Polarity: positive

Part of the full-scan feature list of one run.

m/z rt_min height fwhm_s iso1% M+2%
593.168 16.51 3.8e1 4 - -
443.330 16.51 2.0e1 3 - -
496.488 16.51 1.0e1 7 - -
324.332 16.52 3.7e1 5 - -
631.110 16.52 3.2e1 3 - -
594.606 16.52 2.7e1 7 - -
182.987 16.53 2.8e1 6 - -
593.590 16.53 1.5e1 3 - -
551.536 16.53 1.2e1 7 - -
406.326 16.54 2.5e1 3 - -
111.519 16.54 1.5e1 9 - -
927.226 16.55 1.4e1 6 - -
113.964 16.55 1.3e1 6 - -
142.102 16.55 1.1e1 5 - -
578.568 16.56 3.3e1 10 - -
564.554 16.56 2.6e1 9 - -
524.515 16.56 1.9e1 5 - -
182.957 16.56 1.8e1 3 - -
627.508 16.56 7.7e0 4 - -
562.529 16.57 1.9e1 4 - -
688.681 16.57 1.6e1 9 - -
676.690 16.57 1.4e1 5 - -
261.141 16.57 1.1e1 6 - -
512.522 16.57 1.6e1 6 - -
549.515 16.57 1.0e1 5 - -
637.655 16.57 9.9e0 4 - -
566.559 16.58 2.5e1 7 - -
113.012 16.58 1.0e1 5 - -
604.584 16.59 2.2e1 5 - -
628.584 16.59 1.3e1 4 - -
228.191 16.59 8.1e0 3 - -
616.586 16.61 2.4e1 7 - -
100.508 16.61 1.5e1 8 - -
594.594 16.62 3.1e1 5 - -
606.595 16.62 3.0e1 10 - -
541.546 16.62 1.1e1 4 - -
301.149 16.62 1.1e1 2 - -
112.519 16.62 6.1e0 4 - -
527.447 16.62 4.1e0 4 - -
582.589 16.62 2.3e1 4 - -
602.575 16.62 1.9e1 3 - -
112.111 16.62 8.1e0 4 - -
112.515 16.62 7.1e0 7 - -
103.959 16.64 2.5e1 16 - -
184.988 16.65 3.3e1 4 - -
580.580 16.65 2.7e1 6 - -
662.655 16.65 1.5e1 4 - -
102.073 16.65 1.3e1 5 - -
558.510 16.65 1.0e1 5 - -
622.624 16.66 2.1e1 4 - -
136.022 16.66 1.7e1 9 - -
273.169 16.67 3.6e1 9 - -
182.189 16.67 3.3e1 6 - -
552.532 16.67 2.2e1 4 - -
173.082 16.67 7.5e0 5 - -
592.581 16.68 2.5e1 4 - -
590.571 16.68 2.3e1 6 - -
548.507 16.68 1.7e1 5 - -
522.496 16.68 1.4e1 6 - -
537.514 16.68 1.3e1 5 - -
596.614 16.68 2.2e1 4 - -
588.535 16.68 1.3e1 5 - -
635.623 16.68 1.0e1 5 - -
149.932 16.68 8.8e0 4 - -
594.604 16.69 2.6e1 7 - -
143.959 16.69 1.9e1 4 - -
139.990 16.70 1.9e1 5 - -
534.498 16.70 1.4e1 8 - -
110.020 16.70 1.4e1 5 - -
498.507 16.70 1.1e1 9 - -
241.880 16.70 8.1e0 5 - -
625.620 16.70 6.0e0 3 - -
568.569 16.72 2.2e1 3 - -
721.560 16.72 1.5e1 7 - -
147.935 16.72 9.1e0 3 - -
547.513 16.72 4.5e0 5 - -
648.642 16.73 2.0e1 5 - -
590.549 16.73 1.6e1 4 - -
188.969 16.73 8.1e0 5 - -
217.105 16.73 2.7e1 6 - -
692.691 16.73 1.1e1 6 - -
664.671 16.74 1.5e1 4 - -
546.496 16.74 1.1e1 6 - -
273.173 16.75 3.5e1 4 - -
182.193 16.75 2.9e1 4 - -
170.096 16.75 1.8e1 4 - -
678.674 16.75 1.1e1 4 - -
143.965 16.75 9.2e0 4 - -
549.518 16.75 9.1e0 5 - -
338.341 16.76 3.4e1 7 - -
678.696 16.76 1.4e1 7 - -
526.532 16.76 1.1e1 6 - -
149.938 16.76 8.8e0 5 - -
157.086 16.77 1.2e1 4 - -
484.482 16.77 1.1e1 8 - -
521.480 16.78 9.1e0 10 - -
668.707 16.78 7.1e0 6 - -
550.536 16.79 2.7e1 6 - -
618.604 16.79 2.7e1 5 - -
594.598 16.79 2.5e1 3 - -
590.571 16.79 2.1e1 3 - -
606.593 16.80 3.0e1 12 - -
602.570 16.80 1.5e1 5 - -
648.655 16.80 1.5e1 7 - -
581.587 16.80 1.4e1 4 - -
512.507 16.80 1.4e1 6 - -
642.559 16.80 8.1e0 6 - -
604.578 16.81 2.1e1 7 - -
536.509 16.81 1.3e1 5 - -
149.026 16.82 2.2e1 13 - -
487.370 16.82 1.9e1 7 - -
112.085 16.82 1.1e1 5 - -
112.088 16.83 1.5e1 16 - -
647.610 16.83 1.3e1 4 - -
620.609 16.84 2.8e1 4 - -
102.085 16.84 2.2e1 5 - -
650.660 16.84 2.1e1 4 - -
265.963 16.84 1.6e1 6 - -
522.498 16.84 1.6e1 5 - -
588.555 16.84 1.6e1 5 - -
619.454 16.84 1.1e1 6 - -
715.197 16.84 1.0e1 6 - -
608.615 16.84 2.3e1 9 - -
576.544 16.84 2.1e1 2 - -
129.991 16.84 1.7e1 8 - -
543.120 16.84 1.3e1 5 - -
574.535 16.84 1.3e1 8 - -
550.523 16.85 2.0e1 5 - -
649.661 16.85 1.0e1 4 - -
554.561 16.86 2.2e1 7 - -
652.656 16.86 1.3e1 6 - -
217.109 16.87 2.0e1 7 - -
614.531 16.87 1.8e1 3 - -
616.602 16.88 2.0e1 5 - -
520.486 16.88 1.4e1 6 - -
664.647 16.88 1.1e1 7 - -
609.477 16.88 5.5e0 6 - -
566.566 16.89 2.9e1 8 - -
582.606 16.89 1.8e1 5 - -
621.625 16.89 1.3e1 5 - -
552.543 16.90 2.4e1 6 - -
355.288 16.90 2.1e1 4 - -
392.286 16.90 1.7e1 6 - -
602.575 16.90 1.6e1 6 - -
102.088 16.90 1.6e1 4 - -
508.496 16.90 7.1e0 4 - -
147.936 16.90 1.2e1 5 - -
690.707 16.90 8.8e0 5 - -
566.555 16.91 2.3e1 6 - -
676.655 16.91 1.5e1 5 - -
611.185 16.91 1.5e1 5 - -
661.647 16.91 1.0e1 4 - -
182.192 16.92 2.9e1 12 - -
592.584 16.92 2.8e1 3 - -
103.957 16.92 2.2e1 7 - -
538.537 16.92 2.0e1 7 - -
550.534 16.92 2.0e1 4 - -
663.463 16.92 1.4e1 4 - -
170.099 16.92 1.3e1 7 - -
399.304 16.93 2.7e1 5 - -
536.518 16.94 2.0e1 13 - -
609.616 16.94 1.7e1 4 - -
185.116 16.94 1.0e1 7 - -
576.557 16.95 2.2e1 4 - -
582.593 16.95 2.1e1 8 - -
129.987 16.95 1.4e1 7 - -
331.211 16.95 1.4e1 4 - -
620.610 16.96 2.2e1 6 - -
103.951 16.97 1.1e1 3 - -
623.514 16.98 1.1e1 3 - -
591.564 16.98 1.0e1 4 - -
575.410 16.99 1.5e1 7 - -
392.303 17.00 2.9e1 5 - -
560.509 17.00 1.1e1 3 - -
193.158 17.01 3.6e1 5 - -
526.430 17.01 2.2e1 7 - -
679.681 17.01 1.4e1 3 - -
208.169 17.01 1.3e1 4 - -
341.470 17.01 3.2e1 5 - -
175.149 17.01 3.1e1 3 - -
173.134 17.01 1.6e1 4 - -
143.954 17.02 7.1e0 5 - -
550.525 17.03 2.5e1 4 - -
621.597 17.03 1.4e1 6 - -
632.605 17.04 2.1e1 3 - -
650.659 17.04 1.5e1 5 - -
654.576 17.04 6.1e0 4 - -
580.584 17.05 3.6e1 4 - -
273.166 17.05 3.3e1 3 - -
538.533 17.05 2.9e1 3 - -
595.602 17.05 1.8e1 4 - -
602.560 17.05 1.7e1 4 - -
157.080 17.05 1.4e1 6 - -
608.603 17.06 3.5e1 9 - -
588.549 17.06 2.2e1 7 - -
498.494 17.06 1.0e1 4 - -
519.465 17.06 8.1e0 3 - -
582.599 17.06 3.3e1 7 - -
690.677 17.06 1.4e1 5 - -
658.625 17.06 1.2e1 7 - -
